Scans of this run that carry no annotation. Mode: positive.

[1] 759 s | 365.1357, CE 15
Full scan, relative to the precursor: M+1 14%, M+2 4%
184.888/21% | 244.139/23% | 270.088/20% | 276.073/45% | 292.366/100% | 324.153/19% | 326.159/28% | 338.988/30% | 354.064/22% | 365.133/81%

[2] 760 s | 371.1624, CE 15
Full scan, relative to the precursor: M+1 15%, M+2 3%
107.995/51% | 115.994/57% | 165.843/58% | 265.839/65% | 293.795/64% | 317.800/82% | 327.915/100% | 344.990/65% | 349.257/77% | 371.168/74%

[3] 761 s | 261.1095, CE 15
118.066/30% | 134.100/28% | 138.119/32% | 145.032/100% | 148.113/38% | 178.106/52% | 178.134/40% | 188.102/38% | 206.970/76% | 245.068/70%

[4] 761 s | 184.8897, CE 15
102.049/41% | 108.916/39% | 128.064/65% | 156.082/37% | 161.111/45% | 168.155/100% | 170.097/59%

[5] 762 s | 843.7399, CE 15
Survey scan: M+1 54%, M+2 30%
197.030/14% | 308.957/14% | 456.315/18% | 508.805/14% | 567.524/25% | 574.454/14% | 585.502/18% | 673.358/19% | 843.732/100% | 843.752/93%

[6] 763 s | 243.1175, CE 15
107.967/42% | 119.063/19% | 124.089/100% | 144.078/43% | 148.088/46% | 179.109/38% | 189.112/74% | 205.091/60% | 212.246/20% | 216.901/18%

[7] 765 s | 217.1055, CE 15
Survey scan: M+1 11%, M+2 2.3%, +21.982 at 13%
109.078/38% | 112.001/69% | 124.088/36% | 128.064/35% | 156.042/36% | 176.107/38% | 176.135/48% | 178.125/44% | 188.096/53% | 217.104/100%

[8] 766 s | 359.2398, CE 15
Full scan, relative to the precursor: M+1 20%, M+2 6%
158.029/18% | 174.986/16% | 185.151/14% | 201.111/13% | 269.022/10% | 309.892/23% | 320.750/20% | 333.234/10% | 354.081/10% | 359.241/100%

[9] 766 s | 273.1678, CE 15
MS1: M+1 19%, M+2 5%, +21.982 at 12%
115.054/17% | 124.086/26% | 160.120/12% | 163.146/22% | 176.141/32% | 179.073/12% | 219.148/17% | 231.123/21% | 261.167/17% | 273.168/100%

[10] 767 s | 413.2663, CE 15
183.883/45% | 301.139/55% | 320.892/48% | 353.253/60% | 364.743/100% | 366.405/52% | 379.258/73% | 398.673/48%

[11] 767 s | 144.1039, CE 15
117.048/62% | 129.048/52% | 132.069/100% | 144.101/76%

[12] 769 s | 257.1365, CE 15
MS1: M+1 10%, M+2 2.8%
122.070/64% | 145.088/28% | 156.056/36% | 165.117/87% | 184.111/100% | 215.091/56% | 216.112/28% | 227.084/30%

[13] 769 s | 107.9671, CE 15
108.079/100%

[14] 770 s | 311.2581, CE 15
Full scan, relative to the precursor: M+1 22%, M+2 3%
135.092/38% | 138.879/57% | 178.988/55% | 184.888/57% | 196.078/57% | 251.203/85% | 269.271/55% | 283.167/52% | 294.188/100%

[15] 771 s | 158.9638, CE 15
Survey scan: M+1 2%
104.051/70% | 123.085/50% | 140.049/100% | 143.073/60% | 144.077/50% | 145.079/70%

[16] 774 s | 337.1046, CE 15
198.115/100% | 206.773/26% | 223.094/45% | 255.040/26% | 273.111/96% | 276.087/55% | 297.239/40% | 337.108/32%

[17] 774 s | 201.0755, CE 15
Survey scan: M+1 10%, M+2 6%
131.077/89% | 145.093/64% | 157.090/86% | 159.096/100% | 172.098/94% | 184.113/82%

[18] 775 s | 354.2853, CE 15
118.072/100% | 266.998/54% | 284.335/49% | 297.166/57% | 315.178/51%

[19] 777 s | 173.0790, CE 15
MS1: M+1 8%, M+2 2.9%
131.061/55% | 141.070/61% | 143.063/48% | 144.080/84% | 145.077/100% | 147.094/76% | 173.079/64%

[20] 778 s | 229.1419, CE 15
106.062/64% | 108.047/30% | 123.899/70% | 145.077/48% | 149.079/30% | 173.109/35% | 174.131/100% | 187.085/57% | 190.101/41% | 199.101/46%

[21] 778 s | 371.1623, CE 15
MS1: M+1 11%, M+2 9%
149.134/100% | 242.924/39% | 246.008/53% | 247.203/53% | 371.160/47%

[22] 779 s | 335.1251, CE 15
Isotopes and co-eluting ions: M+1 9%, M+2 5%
175.087/66% | 202.106/66% | 242.999/68% | 244.073/32% | 245.140/41% | 252.084/82% | 287.904/100% | 293.304/45% | 295.081/36% | 296.845/39%

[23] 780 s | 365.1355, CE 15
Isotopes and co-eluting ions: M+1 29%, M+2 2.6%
103.988/100% | 117.986/66% | 126.892/49% | 142.158/58% | 172.945/51% | 179.889/65% | 286.287/56% | 317.914/48% | 324.330/55% | 349.732/100%

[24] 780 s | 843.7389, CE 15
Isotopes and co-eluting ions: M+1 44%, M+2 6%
275.142/25% | 395.811/47% | 415.216/24% | 419.970/24% | 565.510/33% | 579.549/23% | 587.505/39% | 629.870/29% | 843.727/85% | 843.745/100%

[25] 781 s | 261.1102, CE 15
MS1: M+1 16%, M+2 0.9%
109.102/50% | 127.104/59% | 128.066/100% | 149.091/50% | 157.103/83% | 163.132/53% | 174.068/77% | 181.071/68% | 186.091/71% | 221.175/56%

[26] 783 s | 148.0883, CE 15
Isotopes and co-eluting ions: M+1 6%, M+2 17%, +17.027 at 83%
105.953/63% | 107.073/91% | 108.081/59% | 121.094/56% | 131.061/100% | 132.059/94%

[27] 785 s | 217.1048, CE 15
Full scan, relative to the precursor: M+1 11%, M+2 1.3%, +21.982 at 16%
111.047/58% | 118.873/50% | 123.095/80% | 161.148/74% | 179.150/100% | 188.057/58% | 195.237/54% | 199.120/94% | 199.762/60% | 201.143/50%

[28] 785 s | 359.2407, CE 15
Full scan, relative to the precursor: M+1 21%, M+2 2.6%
119.085/8% | 123.073/6% | 152.199/11% | 214.114/8% | 235.298/5% | 236.117/6% | 259.297/8% | 300.132/6% | 319.675/7% | 359.239/100%

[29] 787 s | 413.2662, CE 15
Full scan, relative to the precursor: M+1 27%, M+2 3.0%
160.902/36% | 185.158/40% | 234.150/62% | 326.969/100% | 328.967/38% | 337.822/43% | 355.246/55% | 368.824/47% | 371.167/77% | 372.175/55%

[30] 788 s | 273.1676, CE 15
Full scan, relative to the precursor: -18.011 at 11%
133.023/29% | 138.887/30% | 173.162/48% | 195.049/45% | 219.099/38% | 220.871/50% | 233.236/100% | 247.247/41% | 257.235/38% | 260.867/31%

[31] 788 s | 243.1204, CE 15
118.048/100% | 124.084/63% | 133.088/43% | 148.087/43% | 156.056/69% | 164.083/39% | 183.801/51% | 186.159/38% | 199.102/61% | 234.933/49%

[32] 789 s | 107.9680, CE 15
108.068/100% | 108.082/74%

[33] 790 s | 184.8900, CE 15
129.070/43% | 143.069/69% | 156.093/100% | 157.089/57% | 170.097/40%

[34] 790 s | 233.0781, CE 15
119.086/56% | 134.097/95% | 147.109/74% | 150.102/46% | 162.101/67% | 163.093/59% | 164.986/56% | 174.128/100% | 188.130/56% | 215.136/49%

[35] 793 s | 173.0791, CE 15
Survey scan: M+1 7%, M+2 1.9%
105.868/73% | 113.936/58% | 128.145/54% | 132.084/46% | 133.078/54% | 142.820/44% | 150.000/100% | 160.093/56% | 164.822/54% | 169.095/54%

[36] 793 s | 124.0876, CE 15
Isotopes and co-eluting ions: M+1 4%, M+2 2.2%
121.093/42% | 124.085/100%

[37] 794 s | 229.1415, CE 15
126.050/43% | 132.084/48% | 149.086/54% | 167.075/55% | 173.083/46% | 175.133/48% | 205.156/100% | 213.114/57% | 214.101/46% | 229.139/75%

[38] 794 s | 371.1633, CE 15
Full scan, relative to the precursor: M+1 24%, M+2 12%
184.873/52% | 185.886/100% | 222.057/39% | 226.192/87% | 229.167/61% | 289.078/53% | 315.152/55% | 371.158/37%

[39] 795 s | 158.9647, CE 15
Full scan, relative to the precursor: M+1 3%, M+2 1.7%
116.050/64% | 117.059/56% | 133.064/53% | 142.061/53% | 143.074/66% | 146.073/100% | 147.080/42%

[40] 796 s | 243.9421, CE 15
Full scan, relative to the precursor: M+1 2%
112.963/36% | 124.088/100% | 126.068/35% | 128.908/30% | 148.814/31% | 157.871/41% | 166.107/53% | 185.083/34% | 185.169/43% | 192.814/29%

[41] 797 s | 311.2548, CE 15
108.068/73% | 161.023/54% | 170.878/44% | 184.888/44% | 209.081/100% | 222.778/52% | 230.144/52% | 231.141/52% | 253.037/48% | 257.324/48%

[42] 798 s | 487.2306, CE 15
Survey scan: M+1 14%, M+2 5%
151.806/36% | 200.865/46% | 226.951/100% | 242.847/38% | 245.905/100% | 317.303/41% | 355.148/57% | 441.773/39% | 446.214/72% | 487.233/38%

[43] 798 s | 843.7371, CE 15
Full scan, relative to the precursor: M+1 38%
139.918/21% | 216.924/29% | 226.953/41% | 242.925/49% | 343.360/22% | 370.871/16% | 537.749/18% | 580.541/18% | 843.731/89% | 843.749/100%

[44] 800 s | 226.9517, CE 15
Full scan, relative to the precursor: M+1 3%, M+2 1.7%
102.911/15% | 131.072/14% | 148.088/100% | 169.923/24% | 176.187/14% | 181.045/17% | 182.865/20% | 190.888/21% | 217.836/45% | 225.017/19%

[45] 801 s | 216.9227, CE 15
104.051/100% | 108.057/54% | 112.868/61% | 115.052/48% | 118.064/50% | 124.088/48% | 131.077/44% | 135.106/44% | 147.093/63% | 159.063/41%

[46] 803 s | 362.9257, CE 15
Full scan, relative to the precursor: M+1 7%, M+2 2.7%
116.932/100% | 161.081/67% | 203.053/96% | 217.053/48% | 220.092/83% | 220.147/43% | 264.128/63% | 304.126/91% | 321.180/65% | 346.184/78%

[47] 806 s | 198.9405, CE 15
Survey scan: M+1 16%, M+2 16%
100.957/71% | 113.962/55% | 114.923/88% | 117.959/88% | 123.889/65% | 138.897/79% | 140.917/100% | 143.949/77% | 153.073/72% | 166.869/50%

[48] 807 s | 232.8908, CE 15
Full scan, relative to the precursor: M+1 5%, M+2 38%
118.920/71% | 132.904/61% | 134.905/83% | 135.905/69% | 136.901/98% | 150.917/72% | 152.917/51% | 169.937/79% | 175.932/94% | 190.901/100%

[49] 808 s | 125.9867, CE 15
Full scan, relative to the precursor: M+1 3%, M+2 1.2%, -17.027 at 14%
105.127/100% | 107.022/50% | 110.859/83% | 118.132/50% | 121.850/80%

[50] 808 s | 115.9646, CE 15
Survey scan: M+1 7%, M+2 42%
101.161/100% | 107.942/56%

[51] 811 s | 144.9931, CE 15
103.956/100% | 106.066/79%

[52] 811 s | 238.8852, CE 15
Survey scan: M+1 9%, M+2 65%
142.894/36% | 156.887/33% | 156.893/100% | 158.892/87% | 158.923/34% | 171.098/35% | 181.011/46% | 183.893/46% | 194.925/53% | 232.858/47%

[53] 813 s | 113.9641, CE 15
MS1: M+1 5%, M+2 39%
100.969/78% | 101.997/83% | 106.073/100%

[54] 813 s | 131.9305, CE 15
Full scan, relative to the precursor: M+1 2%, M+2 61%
107.239/100%

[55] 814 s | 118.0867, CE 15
118.065/100%

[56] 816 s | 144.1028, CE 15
102.117/32% | 107.141/96% | 109.083/32% | 116.970/40% | 117.155/23% | 123.109/74% | 131.878/29% | 132.982/26% | 139.062/28% | 144.100/100%

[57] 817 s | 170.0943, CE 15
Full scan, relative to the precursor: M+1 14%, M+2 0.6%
103.947/42% | 110.960/44% | 112.956/42% | 128.064/41% | 130.959/44% | 132.930/81% | 132.958/100% | 144.066/46% | 170.096/67%

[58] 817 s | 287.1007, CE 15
180.883/73% | 183.101/79% | 196.895/90% | 201.910/69% | 207.021/71% | 209.877/100% | 227.885/83% | 230.912/69% | 253.083/67% | 254.053/100%

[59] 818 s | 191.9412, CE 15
108.962/10% | 109.960/20% | 110.150/11% | 113.963/15% | 131.062/12% | 133.904/20% | 135.042/8% | 160.862/11% | 163.995/12% | 164.063/100%

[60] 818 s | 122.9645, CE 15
107.483/100%

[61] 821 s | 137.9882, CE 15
100.211/20% | 102.180/29% | 103.564/23% | 103.599/18% | 106.132/14% | 116.468/100% | 118.813/24% | 120.058/18% | 120.141/34% | 123.607/15%

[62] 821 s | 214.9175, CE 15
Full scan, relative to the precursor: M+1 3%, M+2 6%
112.924/26% | 116.933/74% | 131.930/58% | 134.943/38% | 134.953/28% | 136.932/100% | 176.979/27% | 178.931/40% | 210.841/25% | 213.071/22%

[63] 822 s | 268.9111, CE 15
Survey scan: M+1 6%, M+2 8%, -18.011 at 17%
105.035/33% | 106.011/36% | 132.903/90% | 140.916/33% | 140.920/39% | 149.908/100% | 166.933/49% | 167.917/38% | 193.885/35% | 210.858/79%

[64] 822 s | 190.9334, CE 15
107.047/29% | 110.010/56% | 110.991/29% | 114.963/31% | 121.098/42% | 132.904/100% | 152.088/37% | 167.943/50% | 168.926/35% | 170.097/40%

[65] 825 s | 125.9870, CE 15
119.029/100%

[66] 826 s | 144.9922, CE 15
106.889/91% | 109.282/25% | 125.208/28% | 127.317/100% | 130.403/26%

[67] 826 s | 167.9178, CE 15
108.963/68% | 110.961/39% | 130.968/100% | 150.056/70%

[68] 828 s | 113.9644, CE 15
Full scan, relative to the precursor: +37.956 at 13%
103.304/100% | 106.752/44% | 109.815/100%

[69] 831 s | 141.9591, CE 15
102.013/100%

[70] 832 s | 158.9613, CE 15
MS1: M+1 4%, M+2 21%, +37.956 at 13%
103.948/77% | 105.970/57% | 106.992/83% | 116.098/50% | 116.112/67% | 132.859/70% | 141.162/83% | 142.970/100% | 156.817/57%

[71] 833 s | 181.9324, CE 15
100.961/18% | 130.897/14% | 140.959/22% | 141.946/30% | 162.147/100% | 166.042/15%

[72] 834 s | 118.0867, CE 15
118.085/100%

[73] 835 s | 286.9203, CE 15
142.080/15% | 166.938/13% | 192.871/34% | 209.873/100% | 210.102/18% | 210.871/29% | 211.873/22% | 227.878/20% | 227.885/41% | 247.884/15%

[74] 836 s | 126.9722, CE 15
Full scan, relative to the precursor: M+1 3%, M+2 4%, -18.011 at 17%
112.820/100%

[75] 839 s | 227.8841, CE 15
113.964/24% | 130.912/57% | 132.906/100% | 149.906/93% | 150.916/50% | 167.913/30% | 167.920/23% | 187.919/20% | 190.938/37% | 209.874/26%

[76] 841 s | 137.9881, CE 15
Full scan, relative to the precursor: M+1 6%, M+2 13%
113.967/100%

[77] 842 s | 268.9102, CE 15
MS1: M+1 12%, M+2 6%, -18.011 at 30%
128.874/49% | 132.906/58% | 151.912/54% | 166.934/100% | 167.918/75% | 182.873/48% | 192.871/73% | 194.880/50% | 209.846/51% | 228.866/82%

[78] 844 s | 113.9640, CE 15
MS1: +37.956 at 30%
101.142/100% | 104.311/34% | 110.319/67% | 111.545/40%

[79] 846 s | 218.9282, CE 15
113.952/10% | 120.951/20% | 128.064/13% | 130.975/11% | 132.908/8% | 136.932/32% | 138.964/100% | 149.929/13% | 151.921/8% | 170.994/9%

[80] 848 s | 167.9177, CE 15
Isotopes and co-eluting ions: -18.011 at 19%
110.970/100% | 112.954/91% | 113.918/74% | 115.950/100% | 130.971/100% | 160.922/91% | 161.948/78%

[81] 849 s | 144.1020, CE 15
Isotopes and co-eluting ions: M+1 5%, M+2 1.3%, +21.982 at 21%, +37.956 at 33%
100.957/37% | 104.009/28% | 128.052/34% | 144.104/100%

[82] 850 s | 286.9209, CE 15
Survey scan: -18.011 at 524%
209.873/100% | 209.878/38% | 210.867/12% | 210.874/22% | 210.881/24% | 227.884/66% | 228.882/11% | 229.869/8% | 229.876/16% | 245.897/18%

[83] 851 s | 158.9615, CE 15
106.600/42% | 116.934/54% | 143.498/100%

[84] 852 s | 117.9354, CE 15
106.817/100%

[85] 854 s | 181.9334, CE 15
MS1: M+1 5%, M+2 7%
100.935/56% | 102.927/34% | 113.962/46% | 126.014/78% | 149.907/85% | 155.090/59% | 156.040/66% | 158.974/100% | 171.862/61% | 173.076/39%

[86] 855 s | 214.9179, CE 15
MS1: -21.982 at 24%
111.952/25% | 118.921/100% | 133.905/17% | 144.080/20% | 148.940/74% | 156.893/19% | 160.923/16% | 176.189/16% | 195.882/33% | 204.018/15%

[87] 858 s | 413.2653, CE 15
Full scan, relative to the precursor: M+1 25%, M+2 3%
249.835/40% | 267.845/35% | 293.826/35% | 308.834/35% | 311.837/100% | 312.823/29% | 331.825/41% | 339.834/42% | 352.301/35% | 355.810/29%

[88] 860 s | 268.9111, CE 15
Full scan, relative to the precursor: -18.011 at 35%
125.167/52% | 132.905/77% | 164.926/65% | 192.877/50% | 210.882/39% | 212.879/52% | 228.891/100% | 261.881/53% | 262.791/41% | 264.984/44%

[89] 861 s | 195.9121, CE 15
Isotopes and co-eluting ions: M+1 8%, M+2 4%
108.072/44% | 112.991/36% | 113.962/27% | 120.951/37% | 122.949/36% | 132.899/31% | 132.905/34% | 136.931/100% | 154.080/37% | 192.088/42%

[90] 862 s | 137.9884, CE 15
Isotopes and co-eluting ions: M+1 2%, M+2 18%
120.082/100%

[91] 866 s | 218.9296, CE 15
101.963/26% | 121.062/36% | 130.927/29% | 135.927/37% | 138.967/26% | 140.962/29% | 151.915/39% | 151.924/100% | 152.919/30% | 189.066/30%

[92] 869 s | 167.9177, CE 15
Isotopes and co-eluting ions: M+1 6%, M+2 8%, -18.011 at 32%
108.960/54% | 134.940/100% | 143.018/43%

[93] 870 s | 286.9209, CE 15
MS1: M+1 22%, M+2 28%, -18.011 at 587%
111.894/8% | 132.907/12% | 187.857/9% | 209.872/100% | 209.879/18% | 210.877/32% | 210.882/13% | 211.872/9% | 227.883/33% | 229.873/17%

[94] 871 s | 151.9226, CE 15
103.990/48% | 112.902/40% | 113.045/39% | 113.967/47% | 125.957/45% | 135.071/100% | 144.137/50% | 145.862/38% | 149.902/67%

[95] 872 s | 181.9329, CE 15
114.983/72% | 124.049/96% | 133.076/100% | 177.898/76%

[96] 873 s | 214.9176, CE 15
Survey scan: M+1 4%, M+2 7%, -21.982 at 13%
100.931/21% | 102.927/22% | 116.114/37% | 119.136/21% | 132.902/80% | 136.929/100% | 180.989/41% | 183.032/35% | 195.924/37% | 199.146/23%

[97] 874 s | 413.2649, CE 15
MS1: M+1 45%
151.142/40% | 203.052/100% | 249.839/89% | 254.856/41% | 264.799/71% | 267.326/56% | 267.849/50% | 311.789/57% | 325.796/44% | 337.332/54%

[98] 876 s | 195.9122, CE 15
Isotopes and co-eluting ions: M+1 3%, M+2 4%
113.028/44% | 113.964/36% | 120.041/40% | 120.954/96% | 134.944/32% | 135.045/44% | 138.948/28% | 138.964/100% | 155.193/30% | 157.070/62%

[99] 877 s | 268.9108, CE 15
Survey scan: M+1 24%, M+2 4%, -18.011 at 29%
132.902/40% | 132.907/32% | 138.968/37% | 150.914/24% | 166.920/37% | 166.936/91% | 182.938/32% | 191.868/29% | 210.884/100% | 258.001/27%

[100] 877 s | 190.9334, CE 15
107.048/47% | 123.956/36% | 135.045/53% | 150.914/100% | 151.920/38% | 172.825/36%

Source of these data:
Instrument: Waters SYNAPT G2-S
